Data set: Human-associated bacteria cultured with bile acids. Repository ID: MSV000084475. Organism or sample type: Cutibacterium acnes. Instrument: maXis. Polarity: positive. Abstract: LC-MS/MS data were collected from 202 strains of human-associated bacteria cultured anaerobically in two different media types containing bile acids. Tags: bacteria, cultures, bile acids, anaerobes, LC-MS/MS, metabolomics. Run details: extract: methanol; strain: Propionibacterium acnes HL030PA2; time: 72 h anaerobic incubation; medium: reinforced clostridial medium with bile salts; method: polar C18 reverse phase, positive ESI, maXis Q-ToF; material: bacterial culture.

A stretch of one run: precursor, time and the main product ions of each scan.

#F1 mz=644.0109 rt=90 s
high: [414.202, 457.207, 644.008]
mid: [129.102, 244.128, 317.130, 415.204, 489.205, 550.236, 642.310]

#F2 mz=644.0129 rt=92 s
high: [644.009]
mid: [330.108, 332.147, 336.158, 373.175, 414.198, 457.204, 486.226, 575.261, 602.030]

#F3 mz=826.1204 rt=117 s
high: [188.071, 622.029]
mid: [189.074, 205.096, 623.031]
low: [146.060, 206.099, 540.007, 624.036]

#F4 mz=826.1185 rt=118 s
high: [188.071, 622.029]
mid: [205.097, 623.032]
low: [146.060, 189.073]

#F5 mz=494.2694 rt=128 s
high: [164.109, 194.117, 212.127, 230.142, 233.125, 248.149, 263.177, 268.135, 291.170]
mid: [231.146]

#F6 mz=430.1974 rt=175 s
high: [310.160, 380.664, 381.165, 430.199]
mid: [261.127, 287.158, 316.140, 330.137, 381.666, 423.197]

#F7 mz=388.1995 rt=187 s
high: [171.149, 177.103, 199.148, 297.142, 320.144, 346.679, 361.667, 368.669, 369.168, 369.677]

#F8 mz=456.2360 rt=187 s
high: [136.077, 235.144]
mid: [120.080, 217.138, 229.158, 236.148, 245.127, 383.230, 439.201]
low: [415.234]

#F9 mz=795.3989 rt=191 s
high: [116.072, 120.081, 136.081, 786.875, 795.397]
mid: [217.116, 310.212, 673.355, 681.344, 773.379]

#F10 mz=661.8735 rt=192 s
high: [245.114]
mid: [86.095, 101.071, 246.121, 296.200, 342.186, 397.247, 496.315, 583.321, 584.323]

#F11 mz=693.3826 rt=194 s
high: [199.181, 344.182, 345.188, 475.251, 583.328, 682.351]
mid: [155.121, 245.115, 360.661, 486.173]

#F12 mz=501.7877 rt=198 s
high: [86.096, 136.075, 155.082, 185.167, 213.160, 217.134, 229.155, 245.129, 286.176, 383.225]

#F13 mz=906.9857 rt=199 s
high: [344.184, 583.324, 644.015]
mid: [227.103, 247.132, 296.202, 345.182, 584.326, 833.442, 870.466]

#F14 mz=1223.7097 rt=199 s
high: [880.527, 881.537, 926.501, 927.513, 1025.566, 1223.701]
mid: [639.380, 752.467, 928.504, 1214.550]

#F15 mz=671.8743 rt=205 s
high: [169.135, 197.130, 296.198, 297.200, 344.180, 367.267, 395.264, 671.868]
mid: [333.062, 474.752]

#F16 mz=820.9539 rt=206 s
high: [263.144, 360.193, 361.195, 707.392, 707.887, 708.402, 804.886]
mid: [120.078, 136.077, 817.384]

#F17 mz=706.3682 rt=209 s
high: [230.115, 365.220, 383.229, 594.325, 609.341, 622.027, 644.009]
mid: [200.140, 228.135, 366.228]

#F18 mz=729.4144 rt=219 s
high: [126.055, 199.111, 200.139, 227.105, 342.183, 344.183, 346.195, 455.266, 583.321, 638.359]

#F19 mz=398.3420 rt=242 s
high: [398.340]
mid: [133.970, 134.923, 149.012, 185.948, 223.008, 250.943, 278.848, 296.191, 357.011]

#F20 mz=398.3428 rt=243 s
high: [398.341]
mid: [254.923, 276.769, 286.976, 308.928, 328.147, 331.953, 340.950, 395.966, 396.330]

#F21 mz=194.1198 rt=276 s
high: [107.047, 135.044]
mid: [88.013, 96.078, 96.998, 98.060, 123.064, 136.049, 137.010, 137.084]

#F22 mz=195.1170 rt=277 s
high: [107.048, 135.045]
mid: [82.981, 84.958, 98.987, 100.076, 125.074, 131.002, 154.074, 155.075]

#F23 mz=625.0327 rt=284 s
high: [622.029]
mid: [540.005, 623.032]
low: [393.973, 415.971, 455.988, 475.995, 477.987, 558.017]

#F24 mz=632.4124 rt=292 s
high: [355.264, 356.268, 373.275, 465.251]
mid: [374.278, 431.277, 447.244, 466.256, 483.266]
low: [357.270]

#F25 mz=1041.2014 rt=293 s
high: [355.263, 373.275, 632.413, 632.914, 633.416, 817.583, 855.530, 856.530]
mid: [374.281, 623.405]

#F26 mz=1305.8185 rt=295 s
high: [489.237, 490.241, 491.229, 897.520, 898.523]
mid: [431.298, 492.235, 861.554, 862.544, 899.519]

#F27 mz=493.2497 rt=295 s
high: [411.222, 431.280, 447.240, 465.254]
mid: [393.212, 429.236, 432.279, 456.244, 466.256, 483.262]

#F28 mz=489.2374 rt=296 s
high: [80.947, 429.225, 431.279, 447.238, 453.263, 465.251]
mid: [355.264, 432.275, 433.245, 466.259]

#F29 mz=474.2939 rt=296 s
high: [355.264, 356.268, 431.277, 447.236, 465.252]
mid: [419.233, 432.281, 433.284, 448.240, 466.251]

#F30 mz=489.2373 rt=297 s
high: [355.263, 429.231, 431.280, 432.275, 447.237, 453.258, 456.250, 465.253, 466.246, 483.265]
